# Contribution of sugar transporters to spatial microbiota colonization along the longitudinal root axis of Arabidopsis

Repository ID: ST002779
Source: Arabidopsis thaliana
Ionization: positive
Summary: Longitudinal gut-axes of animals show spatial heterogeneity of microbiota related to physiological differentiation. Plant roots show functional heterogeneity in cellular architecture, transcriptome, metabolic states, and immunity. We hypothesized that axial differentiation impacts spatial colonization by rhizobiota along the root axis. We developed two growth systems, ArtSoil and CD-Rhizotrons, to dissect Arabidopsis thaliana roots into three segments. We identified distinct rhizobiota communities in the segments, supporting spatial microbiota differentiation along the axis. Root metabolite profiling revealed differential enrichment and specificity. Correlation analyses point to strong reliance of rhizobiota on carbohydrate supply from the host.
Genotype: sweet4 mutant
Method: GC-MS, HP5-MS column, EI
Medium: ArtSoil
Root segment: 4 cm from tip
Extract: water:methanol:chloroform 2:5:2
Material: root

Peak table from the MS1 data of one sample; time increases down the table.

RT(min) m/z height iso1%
17.05 93.1 7.6e3 -
17.05 121.1 7.4e3 17
17.05 223.2 7.3e3 -
17.05 96.1 7.3e3 -
17.05 154.1 6.7e3 -
17.05 174.1 6.5e3 -
17.05 115.0 6.4e3 -
17.05 283.2 6.3e3 24
17.05 107.0 6.2e3 -
17.05 101.0 5.7e3 -
17.05 269.1 5.6e3 -
17.05 82.1 5.5e3 -
17.05 123.1 5.3e3 -
17.05 68.1 5.2e3 -
17.05 91.0 4.9e3 -
17.05 113.0 4.9e3 -
17.05 87.0 4.3e3 -
17.05 216.1 4.2e3 -
17.05 210.1 3.9e3 -
17.05 189.0 3.5e3 -
17.05 167.1 3.2e3 -
17.05 110.1 3.2e3 -
17.05 140.1 2.7e3 -
17.05 175.0 2.5e3 -
17.05 219.0 2.5e3 -
17.05 266.2 2.2e3 -
17.05 325.2 2.1e3 -
17.05 224.1 2.0e3 -
17.05 94.0 2.0e3 -
17.05 158.0 1.8e3 -
17.05 267.0 1.8e3 -
17.05 265.1 1.7e3 -
17.06 271.2 1.6e4 25
17.06 188.1 1.1e4 -
17.06 311.2 7.5e3 36
17.06 285.2 7.2e3 29
17.06 355.3 6.8e3 -
17.06 125.1 6.7e3 -
17.06 157.0 6.5e3 -
17.06 213.1 6.4e3 23
17.06 339.2 4.8e3 -
17.06 139.0 3.7e3 -
17.06 168.1 3.4e3 -
17.06 153.0 2.7e3 -
17.06 90.0 2.4e3 -
17.06 88.0 2.4e3 -
17.06 163.1 2.4e3 -
17.06 237.1 2.1e3 -
17.06 124.1 1.9e3 -
17.06 233.1 1.7e3 -
17.07 200.1 2.2e3 -
17.08 291.1 8.9e3 -
17.08 292.1 3.5e3 -
17.09 181.0 4.4e3 -
17.09 383.1 2.5e3 36
17.09 191.1 1.6e4 23
17.09 255.1 1.1e4 25
17.09 369.1 8.4e3 -
17.09 239.0 7.2e3 24
17.09 230.1 7.0e3 -
17.09 345.1 6.4e3 -
17.09 169.0 4.3e3 -
17.09 497.2 4.1e3 33
17.09 245.0 3.5e3 -
17.09 308.0 3.4e3 29
17.09 205.1 3.3e3 -
17.09 371.1 2.7e3 32
17.09 331.1 2.4e3 -
17.09 190.0 2.1e3 -
17.09 395.1 2.0e3 -
17.09 280.0 1.9e3 -
17.10 398.1 1.1e4 29
17.10 422.1 1.1e4 38
17.10 318.1 7.6e3 -
17.10 270.1 7.4e3 -
17.10 305.1 5.6e3 -
17.10 370.1 5.1e3 -
17.10 225.0 4.6e3 -
17.10 373.1 4.6e3 29
17.10 387.1 4.5e3 39
17.10 142.0 3.3e3 -
17.10 432.2 3.1e3 -
17.10 319.1 3.0e3 -
17.10 389.1 2.8e3 -
17.10 306.1 2.7e3 -
17.10 231.1 2.5e3 -
17.10 367.1 2.3e3 37
17.10 226.0 2.1e3 -
17.10 333.1 2.0e3 -
17.10 587.3 9.8e3 49
17.10 407.1 5.0e3 38
17.10 394.1 4.5e3 -
17.10 433.2 4.0e3 40
17.10 332.1 2.0e3 -
17.12 232.0 2.6e3 -
17.12 115.1 7.5e3 -
17.12 244.1 7.4e3 -
17.12 155.1 6.3e3 -
17.12 210.0 6.2e3 -
17.12 216.1 4.5e3 -
17.12 346.1 3.9e3 -
17.12 253.0 3.6e3 -
17.12 102.0 3.0e3 -
17.12 258.0 2.8e3 -
17.12 170.0 2.4e3 -
17.12 197.0 2.3e3 -
17.12 182.0 2.3e3 -
17.12 252.0 2.0e3 -
17.12 174.0 1.9e3 -
17.12 260.1 1.7e3 -
17.12 100.0 9.4e3 -
17.12 218.1 7.8e3 -
17.12 324.1 6.7e3 -
17.12 297.1 6.1e3 32
17.12 259.1 5.5e3 -
17.12 516.2 5.4e3 47
17.12 157.1 5.2e3 -
17.12 488.3 5.0e3 36
17.12 154.0 4.8e3 -
17.12 274.1 4.7e3 -
17.12 188.0 3.8e3 -
17.12 139.1 3.5e3 -
17.12 114.0 3.2e3 -
17.12 141.0 2.9e3 -
17.12 158.0 2.8e3 -
17.12 195.0 2.7e3 -
17.12 531.3 2.6e3 38
17.12 140.0 2.3e3 -
17.12 172.0 2.1e3 -
17.12 347.1 1.9e3 -
17.12 144.0 1.9e3 -
17.12 179.0 1.8e3 -
17.13 426.2 3.5e3 43
17.19 172.0 8.3e3 -
17.19 189.0 5.1e3 -
17.19 393.1 3.9e3 -
17.19 262.1 2.7e3 -
17.19 89.0 2.2e3 -
17.20 394.2 6.7e3 -
17.20 305.1 5.4e3 -
17.20 364.1 4.1e3 -
17.20 235.1 3.6e3 26
17.20 365.2 3.5e3 35
17.20 230.0 3.4e3 -
17.20 395.1 3.3e3 -
17.20 231.0 2.3e3 -
17.20 202.0 2.1e3 -
17.20 219.0 2.0e3 -
17.20 396.1 1.8e3 -
17.20 177.0 1.8e3 -
17.20 173.0 3.8e3 -
17.20 221.1 3.4e3 -
17.20 277.1 2.5e3 -
17.20 306.1 2.1e3 -
17.20 245.0 1.9e3 -
17.26 253.0 4.7e3 28
17.29 266.0 1.8e3 -
17.29 267.0 9.6e3 29
17.29 265.0 5.2e3 -
17.29 191.0 4.8e3 -
17.29 205.0 4.7e3 -
17.29 279.0 3.7e3 -
17.29 504.1 3.6e3 -
17.29 145.0 3.3e3 -
17.29 193.0 2.3e3 -
17.29 359.0 2.2e3 36
17.29 413.0 2.0e3 43
17.29 401.0 1.0e4 35
17.29 415.1 1.0e4 40
17.29 327.0 7.4e3 34
17.29 325.0 6.9e3 33
17.29 503.1 6.0e3 -
17.29 369.1 5.5e3 -
17.29 399.0 4.1e3 36
17.29 489.1 3.8e3 38
17.29 339.0 3.4e3 -
17.29 461.0 3.0e3 43
17.29 535.0 2.8e3 52
17.29 370.1 2.6e3 -
17.29 458.9 2.5e3 -
17.29 371.1 1.8e3 -
17.29 248.9 1.8e3 -
17.30 475.0 3.2e3 43
17.30 505.1 2.5e3 31
17.31 144.1 2.9e3 -
17.31 174.0 2.2e3 -
17.31 156.0 2.6e3 -
17.32 123.0 1.7e3 -
17.33 284.2 5.6e3 20
17.33 70.1 3.0e3 -
17.33 152.1 2.3e3 -
17.37 361.2 6.6e3 -
17.37 362.1 2.9e3 35
17.38 331.1 3.4e3 -
17.38 169.0 2.2e3 -
17.38 243.1 2.2e3 -
17.39 368.1 2.6e3 37
17.39 161.0 2.6e3 17
17.39 117.0 8.3e3 16
17.39 116.0 3.6e3 -
